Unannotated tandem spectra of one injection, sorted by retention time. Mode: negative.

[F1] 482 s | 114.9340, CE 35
>50% | 97.9307 / 114.9334
5-20% | 53.7097 / 62.2875

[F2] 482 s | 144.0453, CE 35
>50% | 144.0445
5-20% | 73.9322 / 91.0299

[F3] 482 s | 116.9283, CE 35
>50% | 99.9251 / 116.9277
<5% | 100.9253

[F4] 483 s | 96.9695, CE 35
>50% | 78.9584
20-50% | 79.9567

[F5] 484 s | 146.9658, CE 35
>50% | 61.9878 / 102.9311 / 102.9479
20-50% | 89.0237 / 100.9327
5-20% | 60.9156

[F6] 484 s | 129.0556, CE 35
>50% | 98.9385
5-20% | 85.0285 / 97.9306
<5% | 93.9974

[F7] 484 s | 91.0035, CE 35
>50% | 64.2626 / 78.4329 / 80.0401

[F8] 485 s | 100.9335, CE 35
>50% | 56.3153 / 57.9987 / 69.6438 / 70.4777 / 71.9649 / 92.6838 / 94.7096

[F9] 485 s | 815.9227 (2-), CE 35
>50% | 128.0345 / 815.9174
20-50% | 145.0973 / 212.1391 / 256.1287
5-20% | 124.0396 / 127.0504 / 167.0455 / 173.4647 / 698.3640
<5% | 98.0240 / 113.0713 / 114.0551 / 165.2158 / 167.0816 / 173.4723 / 184.1081 / 213.2920 / 240.0974 / 365.6806 / 720.3786 / 742.3892

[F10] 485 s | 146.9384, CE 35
>50% | 61.9878
20-50% | 102.9312 / 102.9480
5-20% | 51.0807 / 58.0387 / 111.8912 / 138.9215

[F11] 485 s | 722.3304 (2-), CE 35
>50% | 241.1181 / 722.3271
20-50% | 197.1286 / 713.3197
5-20% | 54.1758 / 79.0001 / 96.0084 / 127.0504 / 128.0342 / 130.0867 / 158.9206 / 173.4674 / 176.2336 / 222.1238 / 314.2354 / 366.7993 / 394.2068 / 568.6556 / 704.3126 / 843.8223 / 1255.6532 / 1298.1406

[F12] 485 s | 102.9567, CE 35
>50% | 66.5281 / 74.4387 / 83.4942 / 92.9921 / 100.2121

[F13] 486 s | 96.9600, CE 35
>50% | 78.9584 / 96.9594
20-50% | 79.9567

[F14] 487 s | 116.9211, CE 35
>50% | 99.9251
<5% | 73.0289 / 100.9252

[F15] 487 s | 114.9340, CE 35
>50% | 97.9306 / 114.9333
5-20% | 52.6907 / 78.7586

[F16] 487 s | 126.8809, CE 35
>50% | 55.1299 / 58.6765 / 63.3171 / 74.1709 / 90.0397 / 90.2667 / 98.5162

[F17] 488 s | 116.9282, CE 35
>50% | 99.9251 / 116.9277
<5% | 73.0289 / 100.9253

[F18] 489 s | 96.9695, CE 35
>50% | 78.9584
20-50% | 79.9567

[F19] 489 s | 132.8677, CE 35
>50% | 100.9329 / 115.9199
20-50% | 102.9313 / 132.8672
5-20% | 99.9251
<5% | 102.9370 / 115.0028

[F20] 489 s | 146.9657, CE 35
>50% | 61.9878
20-50% | 102.9312 / 102.9480
5-20% | 100.9329 / 105.9011

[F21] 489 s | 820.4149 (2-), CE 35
>50% | 820.4129
20-50% | 128.0345 / 148.7807 / 148.7894 / 148.7982 / 148.8063 / 173.4675 / 180.1018 / 811.4013
5-20% | 66.2595 / 86.4443 / 115.0868 / 127.0504 / 148.7636 / 148.7727 / 148.8146 / 209.5340 / 241.0883 / 328.8055 / 395.8409 / 418.7074 / 554.2637

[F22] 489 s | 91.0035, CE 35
>50% | 53.3409 / 60.4468 / 84.6869

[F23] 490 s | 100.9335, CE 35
>50% | 57.0790 / 70.0265 / 83.1097

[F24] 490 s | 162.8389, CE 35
>50% | 162.8380
5-20% | 91.0545 / 100.9613

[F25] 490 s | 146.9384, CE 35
>50% | 61.9878
20-50% | 102.9312 / 102.9480
5-20% | 55.0738 / 99.9244 / 114.9403

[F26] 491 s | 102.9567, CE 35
>50% | 52.4673 / 53.5596 / 67.6216 / 75.7552 / 85.4022 / 98.5095

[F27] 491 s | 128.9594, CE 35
>50% | 98.9385
5-20% | 85.0285 / 97.9305
<5% | 113.9256 / 116.9309

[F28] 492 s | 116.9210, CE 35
>50% | 99.9251
<5% | 100.9252

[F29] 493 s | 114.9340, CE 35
>50% | 97.9306 / 114.9333
5-20% | 53.5068 / 53.8709 / 85.2942 / 108.4083

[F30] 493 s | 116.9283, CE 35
>50% | 99.9251 / 116.9277
<5% | 100.9253

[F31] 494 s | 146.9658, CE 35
>50% | 61.9878
20-50% | 89.0236 / 102.9312 / 102.9481
5-20% | 56.9168 / 68.9965 / 74.9714 / 84.0883 / 122.0344

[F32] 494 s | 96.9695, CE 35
>50% | 78.9584
20-50% | 79.9567

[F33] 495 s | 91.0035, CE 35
>50% | 55.0378 / 59.9344 / 86.0513

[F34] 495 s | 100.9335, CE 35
>50% | 58.5504 / 65.1315 / 84.9505 / 90.0168

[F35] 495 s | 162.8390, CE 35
>50% | 162.8381
5-20% | 73.9857 / 91.0545 / 118.9915
<5% | 68.0614

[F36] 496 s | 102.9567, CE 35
>50% | 50.3690 / 54.2707 / 56.8859 / 66.6995 / 72.4186 / 75.2678 / 90.6864 / 101.2801

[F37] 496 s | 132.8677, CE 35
>50% | 100.9329 / 115.9199
20-50% | 102.9312 / 132.8670
5-20% | 99.9252 / 102.9370
<5% | 115.0024

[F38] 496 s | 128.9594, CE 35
>50% | 98.9385
5-20% | 97.9305 / 126.2304
<5% | 60.5487 / 60.6741 / 66.1063 / 82.1129 / 88.4559 / 109.7780 / 119.1985 / 122.7211

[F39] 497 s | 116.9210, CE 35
>50% | 99.9251
5-20% | 100.9252
<5% | 73.0290

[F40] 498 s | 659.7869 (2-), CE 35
>50% | 352.1492 / 659.7823
20-50% | 129.0662 / 650.7778
5-20% | 87.0557 / 88.0396 / 96.0082 / 113.0710 / 114.0188 / 128.0345 / 155.0451 / 164.0704 / 173.4683 / 181.0971 / 224.1389 / 240.1335 / 295.1749 / 370.1591 / 467.1740 / 516.2413 / 641.2380 / 924.9305

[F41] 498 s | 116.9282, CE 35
>50% | 99.9251 / 116.9277
<5% | 100.9253

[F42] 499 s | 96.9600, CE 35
>50% | 78.9584 / 96.9594
20-50% | 79.9567

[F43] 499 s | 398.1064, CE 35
>50% | 61.9877
20-50% | 69.0957 / 87.0330 / 110.9993 / 168.2059 / 243.8340

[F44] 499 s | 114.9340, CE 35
>50% | 97.9307 / 114.9333
5-20% | 60.9787

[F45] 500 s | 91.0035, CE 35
>50% | 60.4185 / 61.4278 / 69.8449

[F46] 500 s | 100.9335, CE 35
>50% | 60.1499 / 63.4577 / 65.2307 / 66.4287 / 71.5329 / 96.3831

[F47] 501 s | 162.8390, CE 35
>50% | 162.8381
5-20% | 91.0545 / 121.9808 / 154.8922

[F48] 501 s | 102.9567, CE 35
>50% | 50.5348 / 54.2882 / 60.1841 / 60.9914 / 71.2374 / 75.3671 / 75.5730 / 81.3428 / 94.5358 / 99.0781

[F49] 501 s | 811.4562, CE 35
>50% | 66.0208 / 127.0505 / 128.0343 / 148.8111 / 166.1356 / 199.0617 / 249.7904 / 263.2499 / 275.2130 / 778.0482
20-50% | 158.1444 / 240.7862

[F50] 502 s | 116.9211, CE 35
>50% | 99.9251
5-20% | 100.9253
<5% | 73.0289

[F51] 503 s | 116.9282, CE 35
>50% | 99.9251 / 116.9277
5-20% | 100.9252

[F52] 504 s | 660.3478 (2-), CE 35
>50% | 660.3435
5-20% | 127.0505 / 128.0345 / 145.0609 / 208.1080 / 209.0919 / 226.1183 / 283.1760 / 469.2393 / 645.3378
<5% | 73.3707 / 165.1026 / 166.0861 / 173.4646 / 226.1548 / 250.1549 / 258.1449 / 338.1340 / 355.1606 / 361.2148 / 651.3405 / 723.4391

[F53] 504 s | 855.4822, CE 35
>50% | 51.9310 / 54.9951 / 157.0612 / 377.9132 / 450.7490 / 518.5823 / 628.3101 / 665.0056 / 772.0124

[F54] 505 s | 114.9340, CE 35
>50% | 97.9306 / 114.9334
5-20% | 51.8663 / 55.4302 / 56.3056 / 63.9655 / 69.2921 / 87.2251

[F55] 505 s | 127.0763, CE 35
>50% | 70.9683 / 127.0754

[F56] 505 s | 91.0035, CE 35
>50% | 53.4819 / 53.9956 / 58.1369 / 60.5108 / 61.0806 / 66.7109 / 68.5456 / 70.2815 / 70.6950 / 72.6498

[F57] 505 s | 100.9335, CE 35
>50% | 54.3674 / 71.0181 / 73.5137 / 78.9756 / 88.4983 / 97.5772

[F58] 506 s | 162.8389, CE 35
>50% | 162.8382
20-50% | 91.0546
5-20% | 55.4127 / 63.0085 / 122.5685

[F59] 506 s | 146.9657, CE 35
>50% | 61.9878
20-50% | 89.0237 / 102.9311 / 102.9481
5-20% | 102.9700 / 115.8598 / 138.1411

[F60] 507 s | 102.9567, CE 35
>50% | 83.8900 / 97.5760

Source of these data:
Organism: Homo sapiens
MS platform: Thermo Fusion Tribrid Orbitrap
Clinical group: non-IBD control
Material: colon biopsy
Treatment: none (non-IBD control)
Sample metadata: chromatography: Reversed phase; ACQUITY UPLC CSH C18 (100 x 1 mm, 1.7 um); sample source: Biopsy; factor: Control
Dataset: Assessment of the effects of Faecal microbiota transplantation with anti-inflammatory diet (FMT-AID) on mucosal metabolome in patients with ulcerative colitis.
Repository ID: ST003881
